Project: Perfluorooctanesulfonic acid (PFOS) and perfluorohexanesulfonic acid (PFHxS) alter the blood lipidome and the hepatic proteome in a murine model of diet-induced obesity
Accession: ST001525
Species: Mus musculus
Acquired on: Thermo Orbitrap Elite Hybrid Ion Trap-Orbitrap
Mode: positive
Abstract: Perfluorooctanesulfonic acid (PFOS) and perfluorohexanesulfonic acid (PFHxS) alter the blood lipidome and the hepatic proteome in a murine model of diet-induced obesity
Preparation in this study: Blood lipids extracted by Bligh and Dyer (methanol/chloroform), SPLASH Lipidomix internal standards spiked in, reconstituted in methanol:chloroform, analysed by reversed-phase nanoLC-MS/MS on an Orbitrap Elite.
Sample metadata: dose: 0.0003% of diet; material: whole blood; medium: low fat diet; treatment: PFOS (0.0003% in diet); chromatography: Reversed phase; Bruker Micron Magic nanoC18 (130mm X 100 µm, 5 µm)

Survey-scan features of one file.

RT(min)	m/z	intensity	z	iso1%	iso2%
35.61	543.099	7.5e2	-	-	-
35.64	441.163	8.3e3	1	24	-
35.64	419.181	1.7e3	-	-	-
35.64	376.694	1.4e3	-	-	-
35.64	613.263	9.4e2	-	-	-
35.64	541.214	9.2e2	-	-	-
35.64	547.075	9.2e2	-	-	-
35.64	777.231	8.8e2	-	-	-
35.64	350.202	8.5e2	-	-	-
35.67	494.191	4.2e3	1	25	-
35.67	532.112	3.1e3	1	38	-
35.67	355.245	1.8e3	-	-	-
35.67	351.120	1.4e3	-	-	-
35.67	375.883	9.6e2	-	-	-
35.67	850.249	7.7e2	-	-	-
35.70	353.230	3.5e3	-	-	-
35.70	443.112	1.9e3	-	-	-
35.70	429.282	1.6e3	-	-	-
35.70	781.185	1.2e3	-	-	-
35.70	375.841	1.1e3	-	-	-
35.70	376.828	9.2e2	-	-	-
35.70	535.969	8.5e2	-	-	-
35.70	565.051	7.7e2	-	-	-
35.70	783.184	7.5e2	-	-	-
35.73	448.186	3.3e3	1	34	-
35.73	430.176	1.5e3	-	-	-
35.73	375.928	1.0e3	-	-	-
35.79	416.051	2.3e3	-	-	-
35.79	375.811	1.8e3	-	-	-
35.79	385.272	1.8e3	-	-	-
35.79	375.876	1.7e3	-	-	-
35.79	376.705	1.6e3	-	-	-
35.79	383.215	1.4e3	-	-	-
35.79	470.167	1.1e3	-	-	-
35.79	353.070	9.2e2	-	-	-
35.79	375.718	8.3e2	-	-	-
35.83	429.217	2.9e3	1	33	-
35.83	375.746	1.1e3	-	-	-
35.83	373.956	9.4e2	-	-	-
35.83	376.878	7.5e2	-	-	-
35.86	405.165	5.5e3	-	-	-
35.86	376.615	1.4e3	-	-	-
35.86	375.896	1.4e3	-	-	-
35.86	373.140	1.3e3	-	-	-
35.86	375.711	1.2e3	-	-	-
35.86	375.909	1.1e3	-	-	-
35.86	367.300	1.1e3	-	-	-
35.86	369.145	1.0e3	-	-	-
35.88	375.942	2.0e3	-	-	-
35.88	375.790	1.8e3	-	-	-
35.88	376.675	1.7e3	-	-	-
35.88	376.599	1.6e3	-	-	-
35.88	376.723	1.6e3	-	-	-
35.88	552.232	1.3e3	-	-	-
35.88	691.385	1.2e3	-	-	-
35.88	603.332	1.2e3	-	-	-
35.88	376.806	1.1e3	-	-	-
35.88	647.359	9.6e2	-	-	-
35.88	520.206	7.9e2	-	-	-
35.92	414.206	3.3e3	-	-	-
35.92	375.756	2.2e3	-	-	-
35.92	375.805	2.1e3	-	-	-
35.92	353.343	2.1e3	-	-	-
35.92	376.711	2.1e3	-	-	-
35.92	375.956	1.9e3	-	-	-
35.92	375.740	1.4e3	-	-	-
35.92	376.559	1.3e3	-	-	-
35.92	376.678	1.3e3	-	-	-
35.92	375.777	1.1e3	-	-	-
35.92	375.845	9.9e2	-	-	-
35.92	376.631	9.6e2	-	-	-
35.98	414.215	1.8e4	1	19	-
35.98	478.196	5.2e3	1	30	-
35.98	375.783	2.5e3	-	-	-
35.98	376.683	2.2e3	-	-	-
35.98	376.741	2.0e3	-	-	-
35.98	376.667	2.0e3	-	-	-
35.98	375.835	1.9e3	-	-	-
35.98	375.729	1.6e3	-	-	-
35.98	375.768	1.6e3	-	-	-
35.98	376.781	1.1e3	-	-	-
35.98	376.594	1.1e3	-	-	-
35.98	460.211	1.0e3	-	-	-
35.98	375.700	9.6e2	-	-	-
36.03	358.248	1.2e4	1	23	-
36.03	421.317	1.1e4	1	27	-
36.03	395.233	9.8e3	2	48	-
36.03	477.379	5.3e3	1	34	-
36.03	449.348	4.8e3	1	28	-
36.03	375.972	3.1e3	-	-	-
36.03	376.661	2.6e3	-	-	-
36.03	382.208	2.3e3	-	-	-
36.03	1143.788	2.3e3	1	80	-
36.03	375.867	2.1e3	-	-	-
36.03	375.760	1.9e3	-	-	-
36.03	375.855	1.9e3	-	-	-
36.03	376.653	1.8e3	-	-	-
36.03	376.605	1.6e3	-	-	-
36.03	376.543	1.6e3	-	-	-
36.03	376.647	1.6e3	-	-	-
